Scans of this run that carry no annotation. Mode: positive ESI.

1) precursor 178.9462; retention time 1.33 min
Very strong (60-100%) at m/z 101.003.
Medium (5-25%) at m/z 90.977	97.995	99.984	102.998	106.999	118.000	134.964	137.004	137.999	140.014	146.006	147.006	148.007	149.054	162.053	162.973	176.974.

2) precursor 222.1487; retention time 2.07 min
Very strong (60-100%) at m/z 222.149.
Medium (5-25%) at m/z 81.092	95.088	121.066	134.956	139.012	139.116	141.962	146.997	159.118	159.967	162.943	162.976	163.076	178.945	179.069	184.958	203.074.

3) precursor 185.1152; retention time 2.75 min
Very strong (60-100%) at m/z 185.116.
Medium (5-25%) at m/z 68.965	93.054	99.083	103.060	114.959	115.986	118.067	118.938	127.999	141.959	151.055	160.115	160.996	164.086	166.059	173.089	180.138.

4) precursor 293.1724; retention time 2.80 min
Very strong (60-100%) at m/z 291.158	293.172.
Medium (5-25%) at m/z 137.047	140.105	160.133	161.137	164.078	217.124	219.093	233.115	258.152	261.145	262.146	274.152	274.224	275.162	277.141	291.118.

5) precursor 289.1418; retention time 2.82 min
Very strong (60-100%) at m/z 289.139.
Strong (25-60%) at m/z 93.059	105.073	140.110	163.116	177.151	180.066	185.061	212.069	247.130	265.148	273.217	279.702	280.708	281.097.
Medium (5-25%) at m/z 174.100	187.050	228.104.

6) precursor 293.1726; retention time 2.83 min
Very strong (60-100%) at m/z 291.156	293.172.
Medium (5-25%) at m/z 160.135	161.135	219.098	219.134	220.100	228.150	233.115	234.121	254.975	257.154	261.152	273.217	275.160	276.165	291.120	291.237.

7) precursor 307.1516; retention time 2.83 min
Very strong (60-100%) at m/z 305.137	307.151.
Strong (25-60%) at m/z 305.164.
Medium (5-25%) at m/z 147.062	150.072	161.102	170.058	173.134	180.809	181.133	193.084	254.136	271.130	275.125	277.149	287.159	289.140	301.202.

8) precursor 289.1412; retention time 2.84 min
Very strong (60-100%) at m/z 289.140.
Strong (25-60%) at m/z 247.127	287.126.
Medium (5-25%) at m/z 121.026	149.032	160.996	168.073	168.133	172.056	197.138	198.022	209.113	234.962	236.178	247.172	265.140	272.341	273.141.

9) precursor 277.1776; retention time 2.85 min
Very strong (60-100%) at m/z 277.179.
Strong (25-60%) at m/z 275.161.
Medium (5-25%) at m/z 107.086	119.068	133.101	139.085	149.096	173.933	202.174	210.086	224.984	239.007	245.110	251.141	259.140	261.991	271.072	275.132.

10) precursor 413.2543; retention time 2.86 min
Very strong (60-100%) at m/z 413.254.
Strong (25-60%) at m/z 331.193.
Medium (5-25%) at m/z 125.096	133.100	145.100	148.087	161.096	173.097	175.115	249.145	285.186	313.182	314.182	345.205	367.236	371.182	373.196	389.195.

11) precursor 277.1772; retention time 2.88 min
Very strong (60-100%) at m/z 275.162	277.178.
Medium (5-25%) at m/z 232.165	259.164	261.104.
Weak (0-5%) at m/z 145.101	157.101	169.104	180.063	198.100	213.126	219.137	228.087	235.097	245.114	253.113	257.123	259.103.

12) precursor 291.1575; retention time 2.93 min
Very strong (60-100%) at m/z 291.157.
Medium (5-25%) at m/z 217.121	259.132	274.156	275.157	289.142.
Weak (0-5%) at m/z 109.065	159.078	160.131	191.111	201.162	211.149	231.133	233.147	262.704	273.212	274.227	289.177.

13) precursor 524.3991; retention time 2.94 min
Very strong (60-100%) at m/z 275.162	524.401.
Medium (5-25%) at m/z 137.064	217.053	230.191	231.193	251.093	269.134	273.106	273.148	277.149	287.119	291.152	295.216	316.103	332.142	336.199	349.261.

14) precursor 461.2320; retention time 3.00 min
Very strong (60-100%) at m/z 461.235.
Medium (5-25%) at m/z 119.085	143.095	144.087	155.155	163.111	176.086	209.115	239.113	263.163	293.121	343.230	381.228	382.234	418.223	429.222	431.734	459.236.

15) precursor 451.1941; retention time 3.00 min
Very strong (60-100%) at m/z 449.251	451.195.
Strong (25-60%) at m/z 205.047	207.098.
Medium (5-25%) at m/z 141.065	161.021	181.093	203.077	223.146	233.078	289.176	305.094	373.191	374.201	403.203	413.293	417.189	448.294.

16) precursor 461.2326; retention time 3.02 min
Very strong (60-100%) at m/z 461.231.
Medium (5-25%) at m/z 423.165	441.258.
Weak (0-5%) at m/z 187.075	204.116	233.090	245.138	251.150	291.152	296.084	363.046	374.185	389.251	413.217	420.211	433.692	458.231	459.196.

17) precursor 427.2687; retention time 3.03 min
Very strong (60-100%) at m/z 427.269.
Strong (25-60%) at m/z 267.171	295.169	313.178	331.188.
Medium (5-25%) at m/z 121.100	131.087	147.112	189.091	197.133	199.148	200.153	211.111	225.165	285.191	303.191	360.221	387.215.

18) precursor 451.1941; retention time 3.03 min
Very strong (60-100%) at m/z 449.250	451.193.
Medium (5-25%) at m/z 131.052	199.118	205.052	206.048	207.099	231.101	252.097	289.157	305.099	310.760	371.182	379.706	417.189	419.243	420.245	423.051.

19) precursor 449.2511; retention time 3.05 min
Very strong (60-100%) at m/z 449.250.
Medium (5-25%) at m/z 128.044	128.062	149.103	200.063	207.098	235.103	303.159	305.103	307.150	333.181	373.205	396.304	400.189	419.240	429.282	447.193	447.233.

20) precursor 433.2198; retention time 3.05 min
Very strong (60-100%) at m/z 433.217.
Medium (5-25%) at m/z 123.119	143.122	207.100	209.035	223.096	233.114	247.058	333.169	333.225	353.121	371.184	393.256	415.214	416.212	418.207	431.202	431.258.

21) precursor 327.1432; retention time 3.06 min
Very strong (60-100%) at m/z 327.143.
Strong (25-60%) at m/z 325.202.
Medium (5-25%) at m/z 97.030	137.060	145.099	153.077	159.081	175.116	238.142	249.183	250.140	262.089	265.190	267.115	289.144	293.167	304.138	325.156.

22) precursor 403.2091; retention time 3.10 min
Very strong (60-100%) at m/z 403.207.
Medium (5-25%) at m/z 125.023	156.056	159.114	164.082	189.053	234.106	246.061	247.130	309.201	337.163	359.211	363.687	373.196	384.137	387.219	389.740	401.234.

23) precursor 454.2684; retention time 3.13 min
Very strong (60-100%) at m/z 357.183	454.266.
Strong (25-60%) at m/z 131.085	143.087	157.101	169.101	175.111	221.140	267.175	285.180	295.169	311.180	312.182	329.188	361.215	371.202	389.213	403.229.

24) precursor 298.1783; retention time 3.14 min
Very strong (60-100%) at m/z 298.176.
Medium (5-25%) at m/z 175.149	261.146	281.095.
Weak (0-5%) at m/z 131.074	131.102	146.101	161.132	162.068	162.975	173.133	176.120	219.110	221.115	233.121	253.115	264.122	284.119.

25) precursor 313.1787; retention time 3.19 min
Very strong (60-100%) at m/z 313.176.
Strong (25-60%) at m/z 311.161.
Medium (5-25%) at m/z 133.106	205.163	234.130	235.167	237.148	249.167	263.161	271.225	273.146	275.158	277.179	281.173	291.179	297.181	301.192	311.123.

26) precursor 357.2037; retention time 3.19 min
Very strong (60-100%) at m/z 357.205.
Medium (5-25%) at m/z 147.079	156.090	161.136	165.132	167.110	211.114	217.166	220.934	221.050	229.120	231.098	257.153	296.178	297.158	328.167	354.873	355.192.

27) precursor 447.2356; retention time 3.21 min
Very strong (60-100%) at m/z 447.232.
Medium (5-25%) at m/z 131.090	133.110	135.119	208.101	210.104	219.051	244.186	251.213	289.220	329.214	374.697	415.210	416.221	421.207	429.224	441.070	445.190.

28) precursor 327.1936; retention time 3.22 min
Very strong (60-100%) at m/z 327.193.
Medium (5-25%) at m/z 143.005	165.020	189.127	213.919	230.965	250.179	258.110	265.133	273.113	285.279	287.161	288.159	298.188	305.124	312.156	325.177	325.212.

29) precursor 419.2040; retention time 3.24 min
Very strong (60-100%) at m/z 273.110	419.204.
Strong (25-60%) at m/z 401.192	417.224.
Medium (5-25%) at m/z 145.103	179.070	196.103	207.098	237.149	274.111	281.191	289.177	299.197	300.209	341.208	387.184	401.234	403.205.

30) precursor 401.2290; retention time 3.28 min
Very strong (60-100%) at m/z 401.229.
Strong (25-60%) at m/z 399.215.
Medium (5-25%) at m/z 97.067	163.091	186.061	210.129	215.161	218.125	223.137	255.711	296.229	327.200	330.227	365.190	385.198	387.215	389.716	399.121.

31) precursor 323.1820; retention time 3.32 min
Very strong (60-100%) at m/z 323.182.
Strong (25-60%) at m/z 321.169	321.200.
Medium (5-25%) at m/z 125.005	149.138	151.104	178.061	178.952	199.065	203.145	215.132	217.161	230.159	249.098	252.072	291.149	293.128	304.225.

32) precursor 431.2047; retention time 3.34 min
Very strong (60-100%) at m/z 431.204.
Medium (5-25%) at m/z 149.092	259.969	314.183	318.219	353.175	374.245	387.257	389.163	391.213	429.188	429.225	429.303.
Weak (0-5%) at m/z 291.153	304.986	315.195	392.222	393.237.

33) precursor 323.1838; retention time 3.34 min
Very strong (60-100%) at m/z 323.183.
Medium (5-25%) at m/z 105.071	161.135	163.147	180.093	201.082	229.160	252.135	257.184	258.198	264.125	270.155	291.155	300.136	304.191	305.170	321.174	321.204.

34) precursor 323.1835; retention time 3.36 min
Very strong (60-100%) at m/z 323.182.
Medium (5-25%) at m/z 105.073	122.063	141.131	206.111	217.156	218.160	246.892	267.172	269.184	281.178	285.280	287.253	302.176	304.192	319.153	321.168	321.207.

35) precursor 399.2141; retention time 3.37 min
Very strong (60-100%) at m/z 399.213.
Strong (25-60%) at m/z 323.183.
Medium (5-25%) at m/z 133.101	165.130	175.155	187.154	203.145	295.223	304.141	319.191	321.168	321.198	324.191	357.199	359.216	367.682	382.194	397.191.

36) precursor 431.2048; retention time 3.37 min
Very strong (60-100%) at m/z 431.205.
Medium (5-25%) at m/z 143.071	151.114	223.146	235.164	257.154	259.969	279.143	287.126	288.129	291.131	303.159	306.192	331.187	352.153	369.133	375.215	429.224.

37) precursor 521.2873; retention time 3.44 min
Very strong (60-100%) at m/z 521.286.
Medium (5-25%) at m/z 200.088	233.156	235.173	248.034	269.138	283.154	310.002	328.267	355.191	375.175	423.304	443.236	469.249	482.147	503.269	519.271	519.309.

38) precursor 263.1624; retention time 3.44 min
Very strong (60-100%) at m/z 261.131	261.185	263.164.
Strong (25-60%) at m/z 112.042	123.119	143.069	146.059	161.097	161.132	163.075	178.057	180.098	189.102	205.193	224.068	241.117	247.117	251.124.

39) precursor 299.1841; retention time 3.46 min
Very strong (60-100%) at m/z 299.183.
Medium (5-25%) at m/z 94.952	157.110	161.095	162.147	166.075	175.073	175.144	199.152	201.158	203.173	217.160	241.003	255.135	257.237	283.200	289.754	297.184.

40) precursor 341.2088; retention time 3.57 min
Very strong (60-100%) at m/z 341.210.
Strong (25-60%) at m/z 167.087	215.138	237.087	247.195	261.180	262.189	265.174	288.142	297.145.
Medium (5-25%) at m/z 130.074	158.103	211.117	212.162	259.163	278.167	315.209	339.195.

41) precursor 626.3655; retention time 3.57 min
Very strong (60-100%) at m/z 344.185.
Strong (25-60%) at m/z 305.173	345.187.
Medium (5-25%) at m/z 306.176	343.224.
Weak (0-5%) at m/z 213.143	246.118	247.164	252.106	304.192	307.185	341.213	343.191	346.199	385.218	388.206	588.855	598.381.

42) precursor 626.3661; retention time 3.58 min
Very strong (60-100%) at m/z 344.184.
Medium (5-25%) at m/z 305.172	306.177	343.223	345.185.
Weak (0-5%) at m/z 209.141	217.092	277.073	307.185	309.152	320.207	342.207	347.207	355.180	360.148	445.696	539.691	567.313.

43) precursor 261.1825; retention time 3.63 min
Very strong (60-100%) at m/z 261.184.
Medium (5-25%) at m/z 133.102	187.088	193.805	196.103	197.982	199.146	213.006	219.138	230.127	259.163	259.279.
Weak (0-5%) at m/z 111.044	197.101	203.096	227.207	240.108	259.069.

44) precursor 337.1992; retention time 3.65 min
Very strong (60-100%) at m/z 261.184	337.199.
Medium (5-25%) at m/z 163.146	262.184	291.154	295.160	297.178	317.211	318.206	319.209	335.180	335.220.
Weak (0-5%) at m/z 151.075	189.153	246.180	258.185	269.231	279.193.

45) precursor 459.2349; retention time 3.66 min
Very strong (60-100%) at m/z 459.236.
Medium (5-25%) at m/z 172.038	180.109	214.172	221.088	232.179	241.120	243.117	259.092	262.192	291.116	291.148	368.281	397.195	401.278	439.279	441.220	457.220.

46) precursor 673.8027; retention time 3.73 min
Very strong (60-100%) at m/z 671.806	673.802.
Medium (5-25%) at m/z 239.980	241.975	253.014	255.007	276.884	278.884	279.884	280.881	333.927	349.938	351.936	352.936	353.935.
Weak (0-5%) at m/z 226.954	277.889	669.796.

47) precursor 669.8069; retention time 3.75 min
Very strong (60-100%) at m/z 276.885	278.884.
Strong (25-60%) at m/z 239.978	280.878	349.940	351.936	669.805.
Medium (5-25%) at m/z 184.956	213.963	224.955	241.975	253.009	255.008	294.878	319.925	331.929	333.926	352.945.

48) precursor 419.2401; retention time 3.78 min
Very strong (60-100%) at m/z 419.240.
Strong (25-60%) at m/z 383.391	384.395.
Medium (5-25%) at m/z 276.888	332.828	356.377	364.385	365.378	366.883	373.384	374.396	376.216	384.901	385.392	385.896	394.412	417.184	417.220.

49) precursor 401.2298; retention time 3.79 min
Very strong (60-100%) at m/z 372.290	399.211	401.228.
Strong (25-60%) at m/z 166.124	214.843	215.144	236.205	254.151	258.189	278.892	323.221	341.209	344.229	359.174	359.219	370.208	373.294	382.327.

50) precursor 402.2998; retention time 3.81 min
Very strong (60-100%) at m/z 402.301.
Strong (25-60%) at m/z 372.290.
Medium (5-25%) at m/z 96.045	147.117	166.123	167.123	226.991	373.297	393.386.
Weak (0-5%) at m/z 152.129	157.109	260.182	340.225	343.193	359.216	381.387	385.888	391.419.

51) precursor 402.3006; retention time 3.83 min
Very strong (60-100%) at m/z 402.300.
Strong (25-60%) at m/z 372.291.
Medium (5-25%) at m/z 166.124	248.200	373.291.
Weak (0-5%) at m/z 107.092	123.081	135.120	150.099	157.099	163.093	232.207	239.135	248.110	315.206	342.162	374.298	400.264.

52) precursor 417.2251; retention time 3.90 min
Very strong (60-100%) at m/z 417.225.
Medium (5-25%) at m/z 313.179.
Weak (0-5%) at m/z 145.103	147.080	199.130	239.144	267.164	288.212	301.137	305.211	358.224	385.267	386.217	403.238	414.237	414.271	415.211	415.330.

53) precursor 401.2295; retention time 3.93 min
Very strong (60-100%) at m/z 401.230.
Medium (5-25%) at m/z 105.069	191.107	193.080	233.096	299.203	332.946	336.198	357.208	358.194	365.242	372.291	383.258	384.256	390.227	399.219	399.249	399.297.

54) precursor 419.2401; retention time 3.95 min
Very strong (60-100%) at m/z 417.224	419.240.
Medium (5-25%) at m/z 299.197	416.206.
Weak (0-5%) at m/z 133.102	189.125	215.114	217.124	239.178	263.122	281.191	293.216	309.005	315.159	339.195	341.207	402.234	416.950.

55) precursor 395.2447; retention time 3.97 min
Very strong (60-100%) at m/z 349.200.
Medium (5-25%) at m/z 131.086	143.078	149.057	163.076	165.090	175.089	189.133	213.160	256.131	313.173	325.214	331.189	350.204	355.765	357.678	375.212	377.230.

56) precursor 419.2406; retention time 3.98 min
Very strong (60-100%) at m/z 419.239.
Strong (25-60%) at m/z 417.223.
Weak (0-5%) at m/z 165.096	174.056	214.175	299.199	299.939	303.215	305.130	343.219	344.216	376.162	389.115	400.278	401.235	416.211	417.144	417.301.

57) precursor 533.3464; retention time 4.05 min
Very strong (60-100%) at m/z 533.344.
Medium (5-25%) at m/z 109.103	213.089	218.166	232.164	253.197	264.200	265.187	270.182	289.122	355.203	389.182	433.277	481.296	513.264	515.333	517.274	531.284.

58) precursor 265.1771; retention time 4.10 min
Very strong (60-100%) at m/z 265.177.
Medium (5-25%) at m/z 107.086	135.084	145.001	154.115	177.131	181.026	181.103	184.104	195.106	203.181	205.160	212.104	225.127	234.115	247.104	254.116	263.211.

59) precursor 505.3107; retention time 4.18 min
Very strong (60-100%) at m/z 505.310.
Medium (5-25%) at m/z 105.069	121.067	128.955	145.106	159.115	189.012	191.147	199.160	230.071	273.126	328.185	416.263	434.264	439.283	451.219	502.144	503.272.

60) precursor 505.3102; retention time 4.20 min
Very strong (60-100%) at m/z 505.310.
Strong (25-60%) at m/z 503.277.
Medium (5-25%) at m/z 123.123	131.086	159.115	177.088	185.104	187.146	198.136	202.066	221.088	231.062	281.185	418.259	432.251	446.292	487.294	503.350.

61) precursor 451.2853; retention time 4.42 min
Very strong (60-100%) at m/z 315.195.
Strong (25-60%) at m/z 316.200	433.274	451.288.
Medium (5-25%) at m/z 135.086	147.086	149.096	155.105	161.147	173.138	191.143	220.112	269.189	391.258	432.279	434.275	449.225	449.287.

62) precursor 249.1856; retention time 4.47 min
Very strong (60-100%) at m/z 110.060	160.121	176.969	214.924	217.156	219.101	225.123	227.132	228.092	241.003.
Strong (25-60%) at m/z 117.933	134.973	187.075	189.157	207.135	218.107	220.118	239.057.

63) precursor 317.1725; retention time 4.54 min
Very strong (60-100%) at m/z 315.225	317.172.
Medium (5-25%) at m/z 95.091	105.069	119.092	133.084	147.116	149.986	167.068	232.134	247.132	289.206	299.200	301.213	302.246	310.661	315.104	315.182.

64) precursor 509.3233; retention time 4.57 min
Very strong (60-100%) at m/z 509.323.
Medium (5-25%) at m/z 158.123	190.138	217.160	227.111	250.938	307.237	309.207	343.222	383.004	403.237	477.291	478.253	479.301	491.315	492.321	507.265	507.310.

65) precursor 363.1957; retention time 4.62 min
Very strong (60-100%) at m/z 363.196.
Medium (5-25%) at m/z 134.081	189.091	190.119	193.130	202.131	209.121	241.213	267.221	299.202	301.215	303.193	319.227	329.210	331.170	343.263	347.218	361.236.

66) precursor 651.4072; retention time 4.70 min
Very strong (60-100%) at m/z 337.198.
Strong (25-60%) at m/z 338.201.
Medium (5-25%) at m/z 174.029	198.114	214.956	278.140	339.219	340.202	341.209	355.179	356.249	368.899	439.336	503.275	549.314	600.713	613.386	649.342.

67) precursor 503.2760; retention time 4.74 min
Very strong (60-100%) at m/z 503.275.
Medium (5-25%) at m/z 129.050	166.970	171.087	207.169	263.162	273.129	302.193	305.209	309.181	361.234	391.229	423.256	438.190	465.209	467.329	500.017	501.290.

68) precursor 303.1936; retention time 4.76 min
Very strong (60-100%) at m/z 303.194.
Medium (5-25%) at m/z 185.134	259.168	301.211.
Weak (0-5%) at m/z 149.061	149.132	162.038	169.106	170.042	200.082	201.006	238.105	239.131	247.109	283.150	285.181	287.140	288.195.

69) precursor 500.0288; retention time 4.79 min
Very strong (60-100%) at m/z 498.031	500.029.
Medium (5-25%) at m/z 112.023	168.033	171.128	226.952	245.116	257.100	293.085	402.292	404.098	406.095	407.106	442.057	462.051	464.054	497.281	497.332.

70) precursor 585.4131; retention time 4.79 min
Very strong (60-100%) at m/z 303.193.
Strong (25-60%) at m/z 304.199	305.208.
Medium (5-25%) at m/z 306.211.
Weak (0-5%) at m/z 90.958	127.078	224.981	226.955	257.146	260.169	286.293	289.088	305.266	307.212	379.911	389.276	433.141	585.406.

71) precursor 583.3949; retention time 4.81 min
Very strong (60-100%) at m/z 303.192.
Strong (25-60%) at m/z 304.195.
Medium (5-25%) at m/z 305.208	306.207.
Weak (0-5%) at m/z 144.020	219.174	233.086	242.918	263.288	273.227	285.183	329.248	344.233	351.230	384.345	484.763	497.325	581.292.

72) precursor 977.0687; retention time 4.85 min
Very strong (60-100%) at m/z 498.028	500.027.
Strong (25-60%) at m/z 406.086	442.057	501.020	502.024.
Medium (5-25%) at m/z 266.085	293.082	295.080	319.978	404.090	426.085	440.052	444.057	444.074	462.056	501.242	504.029.

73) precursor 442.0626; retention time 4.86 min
Very strong (60-100%) at m/z 439.355	440.055.
Strong (25-60%) at m/z 95.088	117.068	139.073	185.097	187.999	203.148	223.149	279.164	283.198	299.079	310.094	316.203	317.184	327.173	337.196	407.087.

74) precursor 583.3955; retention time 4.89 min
Very strong (60-100%) at m/z 303.192.
Medium (5-25%) at m/z 134.999	194.113	205.124	248.094	261.085	276.190	290.056	304.195	305.206	313.170	408.252	438.941	490.199	506.970	535.170	545.345	576.181.

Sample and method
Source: Cyanobacteria
MS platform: maXis
Preparation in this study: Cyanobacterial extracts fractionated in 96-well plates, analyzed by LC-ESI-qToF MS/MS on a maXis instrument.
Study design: A library of chromatographic fractions from cyanobacteria collections was profiled by LC-MS/MS for molecular networking and natural product discovery. Runs are plate-well fractions plus DMSO and solvent blanks; no treatment comparison is designed.
Sample: method: LC-ESI-qToF MS/MS, maXis
Study: Cyanobacteria
